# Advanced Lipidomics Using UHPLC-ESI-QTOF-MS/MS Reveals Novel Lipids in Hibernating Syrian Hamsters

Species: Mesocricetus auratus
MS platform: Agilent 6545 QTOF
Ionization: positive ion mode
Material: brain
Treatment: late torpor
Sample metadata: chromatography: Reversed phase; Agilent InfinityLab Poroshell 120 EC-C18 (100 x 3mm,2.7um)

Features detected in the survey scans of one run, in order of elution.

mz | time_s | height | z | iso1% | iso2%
374.362 | 235 | 5.4e2 | - | - | -
408.309 | 236 | 3.8e3 | - | - | -
226.180 | 236 | 1.3e3 | - | - | -
175.147 | 236 | 9.7e2 | - | - | -
582.458 | 236 | 4.5e2 | - | - | -
440.384 | 237 | 5.6e2 | - | - | -
392.350 | 237 | 5.0e2 | - | - | -
258.279 | 238 | 4.8e2 | - | - | -
140.069 | 238 | 4.6e2 | - | - | -
321.227 | 238 | 4.6e2 | - | - | -
148.954 | 239 | 1.3e3 | - | - | -
423.336 | 239 | 1.2e3 | - | - | -
411.246 | 239 | 9.2e2 | - | - | -
492.346 | 239 | 6.2e2 | - | - | -
499.409 | 239 | 5.4e2 | - | - | -
444.311 | 239 | 4.7e2 | - | - | -
422.352 | 239 | 4.5e2 | - | - | -
395.305 | 240 | 1.6e3 | - | - | -
457.320 | 240 | 1.2e3 | - | - | -
192.138 | 240 | 7.4e2 | - | - | -
354.948 | 240 | 5.8e2 | - | - | -
107.071 | 240 | 5.6e2 | - | - | -
132.139 | 240 | 4.9e2 | - | - | -
242.284 | 241 | 8.6e2 | - | - | -
386.381 | 241 | 8.5e2 | - | - | -
528.437 | 241 | 5.5e2 | - | - | -
190.942 | 242 | 2.9e3 | - | - | -
328.321 | 242 | 1.5e3 | - | - | -
263.082 | 242 | 5.0e2 | - | - | -
334.223 | 242 | 4.9e2 | - | - | -
172.115 | 244 | 1.3e3 | - | - | -
314.304 | 244 | 7.3e2 | - | - | -
226.988 | 244 | 5.6e2 | - | - | -
222.149 | 244 | 5.3e2 | - | - | -
314.933 | 244 | 5.0e2 | - | - | -
494.406 | 244 | 4.9e2 | - | - | -
700.553 | 244 | 4.9e2 | - | - | -
433.284 | 245 | 6.1e2 | - | - | -
381.340 | 245 | 6.0e2 | - | - | -
436.268 | 245 | 5.5e2 | - | - | -
457.409 | 245 | 5.1e2 | - | - | -
374.328 | 245 | 5.1e2 | - | - | -
456.406 | 245 | 5.0e2 | - | - | -
568.191 | 246 | 2.7e3 | - | - | -
569.191 | 246 | 1.7e3 | - | - | -
455.340 | 246 | 9.0e2 | - | - | -
367.269 | 246 | 6.6e2 | - | - | -
519.378 | 246 | 6.2e2 | - | - | -
788.609 | 246 | 5.4e2 | - | - | -
385.379 | 247 | 2.7e3 | - | - | -
364.342 | 247 | 1.2e3 | 1 | 36 | -
206.913 | 247 | 8.0e2 | - | - | -
355.368 | 247 | 7.6e2 | - | - | -
111.044 | 247 | 5.9e2 | - | - | -
659.480 | 247 | 5.8e2 | 2 | 73 | -
681.494 | 247 | 5.6e2 | - | - | -
284.179 | 247 | 5.4e2 | - | - | -
450.379 | 248 | 6.7e2 | - | - | -
103.956 | 248 | 5.4e2 | - | - | -
158.998 | 248 | 5.0e2 | - | - | -
493.420 | 248 | 4.7e2 | - | - | -
341.397 | 249 | 9.9e2 | - | - | -
272.944 | 249 | 4.9e2 | - | - | -
284.295 | 249 | 4.9e2 | - | - | -
273.946 | 249 | 4.8e2 | - | - | -
371.228 | 249 | 4.8e2 | - | - | -
498.426 | 249 | 4.5e2 | - | - | -
363.287 | 250 | 1.4e3 | - | - | -
637.468 | 250 | 6.4e2 | - | - | -
340.393 | 252 | 3.4e3 | - | - | -
370.386 | 252 | 1.1e3 | - | - | -
659.511 | 252 | 7.6e2 | - | - | -
166.086 | 252 | 5.2e2 | - | - | -
382.404 | 252 | 5.2e2 | - | - | -
141.113 | 252 | 5.2e2 | - | - | -
160.973 | 252 | 4.8e2 | - | - | -
365.302 | 253 | 1.1e3 | - | - | -
325.228 | 253 | 9.0e2 | - | - | -
612.503 | 253 | 6.1e2 | - | - | -
480.424 | 253 | 6.0e2 | - | - | -
703.509 | 253 | 5.6e2 | - | - | -
593.443 | 253 | 5.6e2 | - | - | -
615.458 | 254 | 1.4e3 | - | - | -
552.403 | 254 | 9.9e2 | - | - | -
310.310 | 254 | 6.2e2 | - | - | -
409.184 | 254 | 5.7e2 | - | - | -
616.461 | 255 | 1.1e3 | - | - | -
549.418 | 255 | 6.9e2 | - | - | -
525.424 | 255 | 5.7e2 | - | - | -
656.530 | 255 | 5.7e2 | - | - | -
378.331 | 255 | 5.0e2 | - | - | -
373.322 | 255 | 5.0e2 | - | - | -
484.383 | 255 | 4.6e2 | - | - | -
571.430 | 256 | 7.9e2 | - | - | -
519.380 | 256 | 6.6e2 | - | - | -
149.100 | 256 | 5.3e2 | - | - | -
588.448 | 257 | 5.5e2 | - | - | -
630.479 | 257 | 5.4e2 | - | - | -
113.132 | 257 | 5.2e2 | - | - | -
725.522 | 257 | 4.9e2 | - | - | -
402.233 | 257 | 4.6e2 | - | - | -
497.395 | 258 | 2.1e3 | 1 | 46 | -
455.383 | 258 | 9.8e2 | - | - | -
510.356 | 258 | 8.0e2 | - | - | -
629.474 | 258 | 7.7e2 | - | - | -
586.466 | 258 | 5.2e2 | - | - | -
1080.796 | 258 | 4.8e2 | - | - | -
423.337 | 259 | 2.3e3 | - | - | -
429.289 | 259 | 1.6e3 | 1 | 33 | -
188.968 | 259 | 1.4e3 | - | - | -
101.060 | 259 | 9.8e2 | - | - | -
653.223 | 259 | 7.1e2 | - | - | -
129.055 | 259 | 7.1e2 | - | - | -
246.928 | 259 | 6.3e2 | - | - | -
436.396 | 259 | 6.0e2 | - | - | -
629.502 | 259 | 5.9e2 | - | - | -
107.967 | 259 | 5.7e2 | - | - | -
455.348 | 259 | 5.3e2 | - | - | -
311.183 | 259 | 5.0e2 | - | - | -
357.302 | 259 | 4.7e2 | - | - | -
559.394 | 259 | 4.7e2 | - | - | -
409.321 | 260 | 3.1e3 | 1 | 20 | -
395.305 | 260 | 2.9e3 | 1 | 28 | -
106.966 | 260 | 2.4e3 | - | - | -
747.591 | 260 | 2.3e3 | 1 | 50 | -
267.269 | 260 | 1.5e3 | - | - | -
457.285 | 260 | 1.5e3 | 1 | 30 | -
463.303 | 260 | 1.5e3 | - | - | -
457.320 | 260 | 1.4e3 | - | - | -
769.573 | 260 | 1.2e3 | - | - | -
279.159 | 260 | 1.2e3 | - | - | -
437.352 | 260 | 1.2e3 | - | - | -
539.287 | 260 | 8.2e2 | - | - | -
610.487 | 260 | 6.2e2 | - | - | -
803.545 | 260 | 5.9e2 | - | - | -
559.428 | 260 | 5.9e2 | - | - | -
167.034 | 260 | 5.5e2 | - | - | -
528.437 | 260 | 5.4e2 | - | - | -
374.328 | 260 | 5.3e2 | - | - | -
569.485 | 260 | 4.6e2 | - | - | -
422.350 | 260 | 4.5e2 | - | - | -
443.305 | 261 | 2.1e3 | 1 | 27 | -
196.181 | 261 | 9.4e2 | - | - | -
388.341 | 261 | 7.7e2 | - | - | -
713.531 | 261 | 5.8e2 | - | - | -
521.336 | 261 | 5.3e2 | - | - | -
385.300 | 261 | 4.5e2 | - | - | -
472.410 | 262 | 1.5e3 | - | - | -
358.368 | 262 | 1.2e3 | - | - | -
481.399 | 262 | 1.0e3 | - | - | -
421.360 | 262 | 7.7e2 | - | - | -
473.409 | 262 | 7.7e2 | - | - | -
536.372 | 262 | 6.8e2 | - | - | -
259.190 | 262 | 6.7e2 | - | - | -
645.497 | 262 | 6.4e2 | - | - | -
415.274 | 262 | 6.4e2 | - | - | -
479.405 | 262 | 5.9e2 | - | - | -
414.269 | 262 | 5.9e2 | - | - | -
493.420 | 262 | 5.4e2 | - | - | -
742.563 | 262 | 4.8e2 | - | - | -
514.422 | 262 | 4.5e2 | - | - | -
659.511 | 263 | 7.3e2 | - | - | -
992.744 | 263 | 6.6e2 | - | - | -
465.332 | 263 | 6.3e2 | - | - | -
703.537 | 263 | 6.1e2 | - | - | -
150.026 | 263 | 5.8e2 | - | - | -
1036.770 | 263 | 5.7e2 | - | - | -
392.355 | 263 | 5.6e2 | - | - | -
729.590 | 263 | 5.0e2 | - | - | -
689.521 | 263 | 4.7e2 | - | - | -
528.409 | 263 | 4.5e2 | - | - | -
429.370 | 264 | 2.5e3 | - | - | -
435.378 | 264 | 8.9e2 | - | - | -
568.477 | 264 | 7.0e2 | - | - | -
948.718 | 264 | 6.9e2 | - | - | -
144.102 | 264 | 6.6e2 | - | - | -
524.451 | 265 | 6.4e2 | - | - | -
110.084 | 265 | 6.0e2 | - | - | -
393.296 | 266 | 2.1e3 | - | - | -
252.123 | 266 | 4.8e2 | - | - | -
905.694 | 266 | 4.7e2 | - | - | -
363.310 | 267 | 9.3e2 | - | - | -
477.311 | 267 | 6.2e2 | - | - | -
180.127 | 267 | 4.9e2 | - | - | -
703.529 | 268 | 5.5e2 | - | - | -
103.956 | 268 | 5.2e2 | - | - | -
385.178 | 269 | 7.1e2 | - | - | -
214.982 | 269 | 4.7e2 | - | - | -
447.343 | 269 | 4.6e2 | - | - | -
384.419 | 270 | 5.7e2 | - | - | -
379.283 | 270 | 4.9e2 | - | - | -
824.517 | 271 | 1.4e3 | 1 | 53 | -
268.998 | 271 | 1.1e3 | - | - | -
374.363 | 271 | 5.2e2 | - | - | -
860.666 | 272 | 7.9e2 | - | - | -
357.147 | 272 | 7.9e2 | - | - | -
904.692 | 272 | 7.5e2 | - | - | -
160.973 | 272 | 6.6e2 | - | - | -
270.971 | 272 | 4.8e2 | - | - | -
413.266 | 273 | 1.8e3 | - | - | -
